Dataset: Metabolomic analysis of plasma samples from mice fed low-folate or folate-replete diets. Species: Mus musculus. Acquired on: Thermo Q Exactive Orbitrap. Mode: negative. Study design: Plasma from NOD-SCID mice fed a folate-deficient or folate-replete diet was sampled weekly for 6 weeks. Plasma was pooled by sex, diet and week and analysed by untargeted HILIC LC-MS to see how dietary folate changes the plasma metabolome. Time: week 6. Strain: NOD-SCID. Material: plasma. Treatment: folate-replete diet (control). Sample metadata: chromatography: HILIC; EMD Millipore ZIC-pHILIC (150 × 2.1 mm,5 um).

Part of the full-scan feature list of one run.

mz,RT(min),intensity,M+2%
232.925,10.28,1.0e6,-
91.022,10.28,8.0e5,-
274.105,10.30,3.2e6,2
166.055,10.30,1.4e6,-
154.948,10.34,1.8e6,-
172.958,10.40,3.5e6,-
166.055,10.40,1.5e6,-
91.022,10.40,6.9e5,-
147.030,10.42,5.1e6,1
94.981,10.42,5.0e6,-
76.970,10.42,6.0e5,-
117.020,10.44,3.4e6,1
123.902,10.44,7.4e5,-
129.020,10.48,1.9e6,-
145.015,10.50,5.7e5,-
191.020,10.56,2.0e6,-
87.009,10.56,8.5e5,-
123.902,10.60,7.3e5,-
101.025,10.64,6.6e6,-
94.981,10.64,4.7e6,-
239.017,10.64,9.9e5,-
89.025,10.68,9.6e5,-
91.022,10.68,7.5e5,-
145.015,10.69,1.7e7,1
101.025,10.69,8.2e6,1
150.031,10.69,1.0e6,-
274.141,10.75,7.1e5,-
123.902,10.77,8.5e5,-
252.925,10.79,5.2e5,-
274.003,10.79,5.2e5,6
174.947,10.81,1.3e6,-
234.914,10.81,6.5e5,-
314.881,10.83,8.8e5,-
96.970,10.85,8.9e6,-
254.914,10.85,2.0e6,-
236.903,10.85,1.5e6,-
216.929,10.85,8.5e5,-
193.036,10.85,8.0e5,-
91.022,10.85,6.7e5,-
334.881,10.87,1.6e6,-
194.947,10.89,4.4e6,-
176.936,10.89,3.6e6,-
314.906,10.89,8.3e5,-
292.924,10.89,7.9e5,-
96.970,10.91,9.7e6,-
78.959,10.91,1.8e6,-
414.847,10.91,6.7e5,-
512.824,10.91,5.0e5,-
91.022,10.99,7.3e5,-
133.015,11.01,4.5e7,1
89.025,11.01,1.2e6,-
115.004,11.03,4.4e6,-
275.022,11.03,5.6e5,-
78.959,11.07,1.2e6,-
174.947,11.09,1.0e6,-
91.022,11.11,7.5e5,-
236.988,11.12,4.9e5,-
314.966,11.12,4.6e5,-
123.902,11.16,9.1e5,-
89.025,11.18,9.8e5,-
174.947,11.28,1.7e6,-
234.914,11.28,1.1e6,-
252.925,11.28,7.8e5,-
312.892,11.28,6.2e5,-
135.030,11.36,5.6e6,1
207.015,11.36,1.0e6,2
94.981,11.46,3.9e6,-
89.025,11.46,8.9e5,-
123.902,11.48,7.7e5,-
259.023,11.52,5.9e5,-
425.082,11.56,3.2e6,8
428.086,11.56,5.2e5,-
368.060,11.66,1.2e6,9
274.141,11.70,8.0e5,-
91.022,11.70,6.8e5,-
149.010,11.74,2.9e6,-
172.958,11.74,1.0e6,-
885.557,11.74,5.1e5,-
149.010,11.82,4.5e6,1
91.022,11.84,6.9e5,-
230.997,11.95,1.7e7,4
91.022,11.95,6.9e5,-
166.055,11.97,1.2e6,-
123.902,11.97,7.3e5,-
199.970,11.99,8.9e6,9
94.981,11.99,4.0e6,-
203.977,11.99,1.6e6,-
205.036,11.99,4.6e5,-
617.156,12.05,6.8e5,10
166.055,12.07,1.2e6,-
611.148,12.07,6.6e5,11
172.958,12.17,1.2e6,-
154.948,12.17,6.1e5,-
88.988,12.19,1.1e6,-
96.960,12.21,1.2e6,-
351.058,12.23,2.4e6,3
91.022,12.25,7.5e5,-
252.915,12.27,1.2e6,-
118.942,12.27,6.6e5,-
174.938,12.31,1.7e6,-
336.860,12.33,8.4e5,-
96.960,12.35,4.3e7,5
194.928,12.35,2.9e7,9
123.902,12.35,9.0e5,-
236.884,12.35,6.8e5,-
216.910,12.37,3.8e6,-
176.917,12.37,4.7e5,-
89.025,12.39,9.1e5,-
91.022,12.39,8.1e5,-
314.865,12.39,5.0e5,24
85.030,12.43,8.6e5,-
173.010,12.45,4.4e6,-
129.020,12.45,2.5e6,-
293.998,12.45,7.8e5,-
391.033,12.45,4.8e5,-
294.994,12.47,2.9e6,3
191.020,12.50,8.6e7,1
254.982,12.50,8.2e6,5
111.009,12.50,7.3e6,1
372.972,12.50,3.4e6,4
371.975,12.50,8.1e5,-
87.009,12.50,7.9e5,-
212.990,12.50,6.0e5,12
450.949,12.50,4.6e5,-
96.970,12.60,5.1e5,-
166.055,12.68,1.2e6,-
216.982,12.68,6.2e5,5
131.083,12.68,5.3e5,-
91.022,12.76,7.6e5,-
94.981,12.78,3.7e6,-
123.902,12.78,5.9e5,-
166.055,12.82,1.3e6,-
89.025,12.84,7.8e5,-
172.958,13.00,1.7e6,-
166.055,13.00,1.2e6,-
154.948,13.02,8.1e5,-
94.981,13.47,3.2e6,-
145.099,13.59,2.7e6,1
172.958,13.91,7.2e5,-
94.981,14.06,3.2e6,-
195.087,14.12,6.9e5,-
173.105,14.14,7.0e6,-
131.083,14.14,2.2e6,-
369.199,14.16,6.6e5,1
94.981,14.18,3.3e6,-
183.113,14.20,1.4e6,-
166.055,14.30,1.0e6,-
91.022,14.40,8.0e5,-
94.981,14.64,3.2e6,-
89.025,14.70,6.2e5,-
166.055,14.97,1.2e6,-
89.025,14.99,6.1e5,-
94.981,15.11,3.3e6,-
112.937,15.29,2.2e6,-
89.025,15.29,6.4e5,-
94.981,15.34,3.2e6,-
94.981,15.42,3.3e6,-
166.055,15.56,1.2e6,-
91.022,15.62,6.6e5,-
166.055,15.68,1.2e6,-
238.892,15.76,7.9e5,-
94.981,15.80,3.4e6,-
172.958,15.84,2.3e6,-
94.981,15.90,3.2e6,-
91.022,15.90,7.2e5,-
166.055,16.03,1.2e6,-
166.055,16.11,1.2e6,-
94.981,16.19,3.3e6,-
89.025,16.21,6.1e5,-
172.958,16.23,2.8e6,-
154.948,16.23,1.4e6,-
166.055,16.23,1.3e6,-
172.958,16.39,2.7e6,-
94.981,16.43,3.4e6,-
91.022,16.57,6.2e5,-
172.958,16.66,2.8e6,-
94.981,16.72,3.4e6,-
91.022,16.74,7.6e5,-
232.925,16.74,7.5e5,-
154.948,16.76,1.4e6,-
94.981,16.88,3.3e6,-
89.025,16.90,6.0e5,-
94.981,16.98,3.3e6,-
166.055,17.16,1.2e6,-
94.981,17.22,3.3e6,-
94.981,17.26,3.3e6,-
166.055,17.57,1.2e6,-
162.961,17.63,1.1e6,-
100.986,17.67,1.1e6,-
91.022,17.71,6.9e5,-
89.025,17.73,6.2e5,-
162.960,17.77,1.8e7,-
162.960,17.85,6.3e7,-
80.012,17.85,9.5e5,-
204.971,17.89,1.1e6,-
270.943,17.89,7.7e5,-
100.986,17.90,8.8e6,-
272.922,17.90,1.3e6,-
145.984,17.90,1.2e6,-
82.975,17.90,7.5e5,-
